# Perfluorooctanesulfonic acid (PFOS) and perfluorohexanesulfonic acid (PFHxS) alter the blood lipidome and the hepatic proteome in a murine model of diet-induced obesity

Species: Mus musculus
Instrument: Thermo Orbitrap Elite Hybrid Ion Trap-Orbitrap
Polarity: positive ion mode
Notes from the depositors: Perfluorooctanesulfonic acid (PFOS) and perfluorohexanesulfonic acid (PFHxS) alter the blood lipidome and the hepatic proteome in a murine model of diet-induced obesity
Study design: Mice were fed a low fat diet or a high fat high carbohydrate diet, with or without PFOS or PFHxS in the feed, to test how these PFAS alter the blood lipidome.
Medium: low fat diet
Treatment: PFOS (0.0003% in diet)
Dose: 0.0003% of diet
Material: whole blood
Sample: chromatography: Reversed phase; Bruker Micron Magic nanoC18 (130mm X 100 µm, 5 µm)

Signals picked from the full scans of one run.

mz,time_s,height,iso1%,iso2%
355.430,2561,2.0e3,-,-
1224.341,2561,1.7e3,-,-
1169.276,2561,1.4e3,-,-
760.583,2567,2.0e4,40,13
734.568,2567,1.3e4,48,-
436.173,2567,9.6e3,-,-
366.372,2567,7.8e3,21,-
498.118,2567,7.4e3,30,-
786.599,2567,6.0e3,55,-
810.599,2567,5.2e3,56,-
601.308,2567,5.2e3,-,-
840.441,2567,5.1e3,-,-
551.520,2567,4.3e3,-,-
367.336,2567,3.5e3,-,-
602.311,2567,3.3e3,-,-
784.583,2567,3.2e3,-,-
387.275,2567,2.9e3,-,-
551.502,2567,2.9e3,-,-
421.217,2567,2.8e3,-,-
467.372,2567,2.7e3,-,-
579.533,2567,2.7e3,-,-
593.596,2567,2.7e3,-,-
758.567,2567,2.6e3,-,-
720.588,2567,2.5e3,-,-
842.439,2567,2.1e3,-,-
789.618,2567,2.0e3,-,-
596.586,2567,2.0e3,-,-
537.534,2567,2.0e3,-,-
383.331,2571,2.4e4,26,-
851.250,2571,5.2e3,-,-
746.604,2571,5.0e3,52,-
833.239,2571,3.4e3,77,-
466.244,2571,3.2e3,-,-
576.159,2571,3.1e3,-,-
429.372,2571,3.0e3,-,-
567.551,2571,2.9e3,-,-
691.713,2571,2.5e3,-,-
669.153,2571,1.7e3,-,-
364.261,2571,1.6e3,-,-
399.326,2571,1.5e3,-,-
410.382,2571,1.5e3,-,-
404.944,2571,1.1e3,-,-
684.007,2571,1.1e3,-,-
411.097,2571,9.9e2,-,-
365.320,2575,1.2e4,23,-
760.199,2575,8.5e3,61,-
570.190,2575,5.1e3,35,-
776.230,2575,3.5e3,-,-
641.069,2575,1.5e3,-,-
355.381,2575,1.5e3,-,-
365.113,2579,8.9e3,18,-
593.567,2579,3.7e3,-,-
354.543,2579,3.0e3,-,-
562.143,2579,2.8e3,-,-
354.609,2579,2.7e3,-,-
355.522,2579,2.4e3,-,-
355.534,2579,2.2e3,-,-
745.191,2579,1.9e3,-,-
771.078,2579,1.5e3,-,-
450.114,2579,1.4e3,-,-
1025.215,2579,1.2e3,-,-
513.143,2579,1.1e3,-,-
532.100,2584,2.6e3,-,-
355.360,2584,2.3e3,-,-
355.464,2584,2.2e3,-,-
355.347,2584,2.1e3,-,-
895.227,2584,1.5e3,-,-
354.588,2584,1.4e3,-,-
355.481,2585,3.2e3,-,-
354.718,2585,2.2e3,-,-
363.344,2585,2.0e3,-,-
413.324,2587,4.7e3,-,-
355.511,2587,1.9e3,-,-
709.147,2591,2.7e4,58,37
355.321,2591,2.0e3,-,-
611.166,2591,2.0e3,-,-
390.112,2591,1.3e3,-,-
448.099,2595,4.9e3,-,-
567.269,2595,3.4e3,-,-
619.096,2595,3.1e3,52,-
355.562,2595,2.2e3,-,-
538.144,2595,1.4e3,-,-
858.184,2595,1.3e3,-,-
705.189,2595,1.3e3,-,-
483.133,2598,1.5e4,30,17
765.154,2598,9.9e3,61,48
427.923,2598,3.9e3,-,-
355.546,2598,2.1e3,-,-
597.153,2598,1.5e3,-,-
409.115,2600,1.3e4,19,20
374.102,2600,7.6e3,-,-
638.144,2600,5.5e3,-,-
1154.279,2600,5.4e3,-,-
1225.299,2600,3.6e3,-,-
411.133,2600,2.9e3,-,-
604.156,2600,2.0e3,-,-
357.956,2600,1.9e3,-,-
582.103,2600,1.8e3,-,-
355.396,2600,1.8e3,-,-
632.189,2600,1.8e3,-,-
677.175,2600,1.7e3,-,-
699.056,2600,1.7e3,-,-
1156.277,2600,1.6e3,-,-
432.266,2600,1.5e3,-,-
469.329,2600,1.5e3,-,-
355.347,2600,1.4e3,-,-
421.992,2600,1.3e3,-,-
684.006,2600,1.3e3,-,-
1224.342,2600,1.3e3,-,-
596.135,2600,1.2e3,-,-
355.333,2605,2.1e3,-,-
550.628,2605,1.4e3,-,-
354.348,2607,2.4e3,-,-
1229.297,2607,1.7e3,-,-
411.097,2607,1.7e3,-,-
354.724,2607,1.7e3,-,-
354.790,2607,1.7e3,-,-
507.065,2607,1.3e3,-,-
736.574,2607,1.2e3,-,-
1295.362,2607,1.2e3,94,-
785.586,2607,1.2e3,-,-
537.226,2607,1.1e3,-,-
496.200,2607,9.8e2,-,-
369.122,2610,1.3e4,19,-
353.267,2610,1.0e4,14,-
601.308,2610,7.5e3,47,-
924.268,2610,5.8e3,75,-
354.337,2610,3.3e3,-,-
782.567,2610,2.6e3,50,-
729.140,2610,1.9e3,-,-
753.612,2610,1.7e3,-,-
610.985,2610,1.7e3,-,-
1024.237,2610,1.6e3,-,-
771.077,2610,1.5e3,-,-
364.261,2610,1.2e3,-,-
982.255,2610,1.2e3,-,-
419.201,2610,1.2e3,-,-
787.108,2610,1.1e3,-,-
594.570,2610,9.4e2,-,-
355.572,2612,2.2e3,-,-
497.246,2612,1.7e3,-,-
395.368,2612,1.7e3,-,-
691.714,2612,1.7e3,-,-
429.619,2612,1.6e3,-,-
933.221,2612,1.6e3,-,-
401.342,2612,1.5e3,-,-
895.227,2612,1.4e3,-,-
814.630,2612,1.3e3,-,-
523.471,2612,1.2e3,-,-
453.219,2617,2.3e3,-,-
527.158,2622,4.8e3,31,-
453.140,2626,8.6e3,21,-
762.590,2626,2.1e3,-,-
354.778,2626,1.7e3,-,-
429.593,2626,1.7e3,-,-
467.372,2626,1.5e3,-,-
1076.304,2626,1.3e3,-,-
355.610,2626,1.3e3,-,-
785.129,2626,1.3e3,-,-
647.183,2626,1.3e3,-,-
354.529,2626,1.3e3,-,-
428.587,2626,1.2e3,-,-
551.520,2626,1.2e3,-,-
355.652,2626,1.1e3,-,-
354.620,2630,2.1e3,-,-
857.184,2630,2.1e3,87,-
354.590,2630,1.7e3,-,-
355.617,2630,1.3e3,-,-
370.085,2630,1.3e3,-,-
356.333,2630,1.0e3,-,-
361.031,2631,1.8e3,-,-
402.989,2631,1.8e3,-,-
355.535,2631,1.8e3,-,-
355.579,2631,1.7e3,-,-
385.235,2631,1.5e3,-,-
1081.260,2631,1.2e3,-,-
429.694,2631,1.2e3,-,-
1170.275,2631,9.7e2,-,-
539.241,2633,4.1e3,-,-
372.257,2633,2.5e3,-,-
429.685,2633,2.1e3,-,-
354.612,2633,2.0e3,-,-
355.525,2633,1.8e3,-,-
619.133,2633,1.6e3,-,-
429.641,2633,1.3e3,-,-
859.163,2633,1.2e3,-,-
355.641,2633,1.2e3,-,-
571.184,2633,1.1e3,-,-
367.300,2633,1.0e3,-,-
355.458,2635,1.8e3,-,-
429.735,2635,1.0e3,-,-
427.926,2637,4.0e3,-,-
354.672,2637,2.0e3,-,-
641.069,2637,1.4e3,-,-
471.135,2637,1.1e3,-,-
429.600,2642,1.8e3,-,-
428.721,2642,1.3e3,-,-
429.462,2644,1.2e3,-,-
428.569,2644,1.2e3,-,-
355.381,2647,1.5e3,-,-
429.560,2647,1.4e3,-,-
355.445,2650,1.7e3,-,-
429.780,2651,1.7e3,-,-
429.660,2651,1.2e3,-,-
429.508,2653,1.4e3,-,-
355.360,2653,1.3e3,-,-
354.609,2657,2.9e3,-,-
355.591,2657,2.3e3,-,-
363.250,2660,1.2e4,-,-
397.274,2660,5.6e3,-,-
354.644,2660,3.3e3,-,-
355.511,2660,3.3e3,-,-
354.727,2660,2.9e3,-,-
355.448,2660,2.9e3,-,-
355.547,2660,2.3e3,-,-
429.651,2660,2.3e3,-,-
457.350,2660,2.2e3,-,-
429.608,2660,1.8e3,-,-
428.604,2660,1.6e3,-,-
355.572,2660,1.6e3,-,-
355.610,2660,1.2e3,-,-
375.095,2664,2.9e4,-,-
449.113,2664,1.9e4,26,-
389.112,2664,1.3e4,28,-
374.079,2664,1.2e4,-,-
375.077,2664,9.8e3,-,-
427.924,2664,8.7e3,-,-
649.122,2664,6.7e3,-,-
354.806,2664,6.1e3,33,-
385.177,2664,6.0e3,-,-
355.522,2664,4.9e3,-,-
355.469,2664,4.4e3,46,-
355.354,2664,4.4e3,-,-
354.561,2664,4.3e3,-,-
428.739,2664,3.9e3,-,-
384.041,2664,3.8e3,-,-
354.651,2664,3.8e3,-,-
354.626,2664,3.8e3,-,-
355.375,2664,3.7e3,-,-
354.657,2664,3.7e3,-,-
355.481,2664,3.7e3,-,-
355.558,2664,3.6e3,-,-
355.336,2664,3.6e3,-,-
355.407,2664,3.5e3,-,-
354.783,2664,3.3e3,-,-
355.493,2664,3.3e3,-,-
354.666,2664,3.2e3,-,-
355.487,2664,3.2e3,-,-
429.537,2664,3.2e3,-,-
354.737,2664,3.2e3,-,-
432.265,2664,3.1e3,-,-
399.038,2664,3.1e3,-,-
355.529,2664,3.0e3,-,-
428.530,2664,3.0e3,-,-
355.413,2664,2.9e3,-,-
354.731,2664,2.9e3,-,-
354.584,2664,2.8e3,-,-
355.624,2664,2.8e3,-,-
429.634,2664,2.7e3,-,-
428.500,2664,2.7e3,-,-
429.737,2664,2.5e3,-,-
354.598,2664,2.5e3,-,-
354.573,2664,2.5e3,-,-
429.623,2664,2.4e3,-,-
428.521,2664,2.2e3,-,-
355.643,2664,2.1e3,-,-
428.539,2664,1.9e3,-,-
354.567,2664,1.8e3,-,-
428.551,2664,1.7e3,-,-
354.192,2668,1.2e4,-,-
360.062,2668,9.8e3,-,-
354.615,2668,4.1e3,-,-
354.747,2668,3.8e3,-,-
355.390,2668,3.5e3,-,-
355.332,2668,3.0e3,-,-
355.432,2668,2.6e3,-,-
354.621,2668,2.3e3,-,-
428.476,2668,2.0e3,-,-
354.547,2668,1.8e3,-,-
429.712,2668,1.3e3,-,-
373.103,2673,2.5e4,-,-
355.423,2673,3.1e3,-,-
354.763,2673,1.9e3,-,-
429.690,2673,1.6e3,-,-
428.624,2673,1.5e3,-,-
551.520,2676,5.5e3,-,-
433.065,2676,5.0e3,-,-
618.118,2676,2.7e3,-,-
421.993,2676,2.6e3,-,-
469.328,2676,2.4e3,-,-
429.524,2676,2.4e3,-,-
381.297,2680,1.2e4,-,-
1154.278,2680,1.1e4,69,31
478.189,2680,7.1e3,-,-
782.566,2680,6.1e3,-,-
393.297,2680,5.5e3,-,-
930.223,2685,2.9e4,71,35
483.132,2685,2.7e4,-,-
1078.260,2685,2.4e4,-,-
850.249,2685,2.3e4,82,62
369.085,2685,2.3e4,-,-
1151.278,2685,2.1e4,-,-
800.180,2685,2.0e4,51,-
690.156,2685,1.9e4,53,-
469.117,2685,1.8e4,25,30
580.104,2685,1.7e4,-,-
786.598,2685,1.4e4,45,-
875.198,2685,1.3e4,-,-
507.082,2685,1.3e4,-,-
810.598,2685,1.3e4,46,-
693.115,2685,1.3e4,-,-
1080.260,2685,1.2e4,55,-
746.603,2685,1.1e4,53,-
576.158,2685,1.1e4,51,-
593.596,2685,9.7e3,-,-
1225.297,2685,9.5e3,-,-
677.173,2685,9.4e3,58,-
639.070,2685,9.4e3,-,-
685.185,2685,9.3e3,-,-
788.614,2685,8.2e3,-,-
1228.298,2685,7.5e3,-,-
1265.319,2685,6.8e3,-,-
875.178,2685,6.6e3,-,-
549.057,2685,6.6e3,-,-
603.155,2685,6.4e3,-,-
784.582,2685,6.2e3,45,-
361.031,2685,6.1e3,-,-
714.089,2685,5.9e3,-,-
720.587,2685,5.8e3,-,-
528.159,2685,5.6e3,-,-
354.345,2685,5.5e3,-,-
758.567,2685,5.3e3,-,-
619.132,2685,5.1e3,-,-
478.997,2685,5.1e3,-,-
695.112,2685,5.0e3,-,-
779.210,2685,4.9e3,-,-
802.159,2685,4.9e3,-,-
467.372,2685,4.5e3,-,-
563.144,2685,4.3e3,-,-
753.611,2685,4.2e3,-,-
573.145,2685,4.1e3,-,-
579.533,2685,4.0e3,-,-
605.548,2685,4.0e3,-,-
753.172,2685,3.8e3,-,-
567.049,2685,3.8e3,-,-
577.517,2685,3.8e3,-,-
493.013,2685,3.6e3,-,-
471.135,2685,3.4e3,-,-
559.131,2685,3.4e3,-,-
520.507,2685,3.3e3,-,-
987.209,2685,3.2e3,-,-
384.987,2685,3.2e3,-,-
551.502,2685,3.1e3,-,-
553.016,2685,3.0e3,-,-
477.036,2685,3.0e3,-,-
531.101,2685,2.9e3,-,-
428.493,2685,2.8e3,-,-
494.051,2685,2.8e3,-,-
362.341,2710,1.3e4,-,-
370.085,2710,4.9e3,-,-
399.325,2710,4.5e3,-,-
367.299,2710,4.2e3,-,-
523.471,2710,4.1e3,-,-
496.200,2710,3.5e3,-,-
715.088,2710,3.5e3,-,-
370.241,2710,3.2e3,-,-
429.618,2710,3.1e3,-,-
428.388,2710,2.9e3,-,-
623.076,2710,2.5e3,-,-
354.710,2710,2.2e3,-,-
1146.323,2714,2.8e4,110,102
1225.297,2714,2.6e4,100,95
543.135,2714,1.8e4,-,-
688.197,2714,1.5e4,37,-
1220.342,2714,1.5e4,107,-
1299.315,2714,1.4e4,72,84
634.148,2714,1.2e4,-,-
401.021,2714,1.2e4,28,-
443.104,2714,1.2e4,26,-
987.210,2714,1.1e4,77,-
513.143,2714,1.1e4,-,-
931.201,2714,1.0e4,69,59
858.184,2714,9.2e3,-,-
778.211,2714,7.2e3,-,-
983.254,2714,6.5e3,-,-
1296.363,2714,6.4e3,78,-
457.083,2714,6.1e3,-,-
779.209,2714,6.1e3,-,-
760.199,2714,5.3e3,52,-
780.207,2714,4.9e3,-,-
832.238,2714,4.9e3,-,-
876.178,2714,4.7e3,64,-
545.132,2714,4.5e3,-,-
519.101,2714,4.4e3,-,-
550.627,2714,4.4e3,-,-
628.514,2714,4.3e3,-,-
691.712,2714,4.1e3,-,-
860.181,2714,3.8e3,-,-
520.508,2714,3.4e3,-,-
626.037,2714,3.4e3,-,-
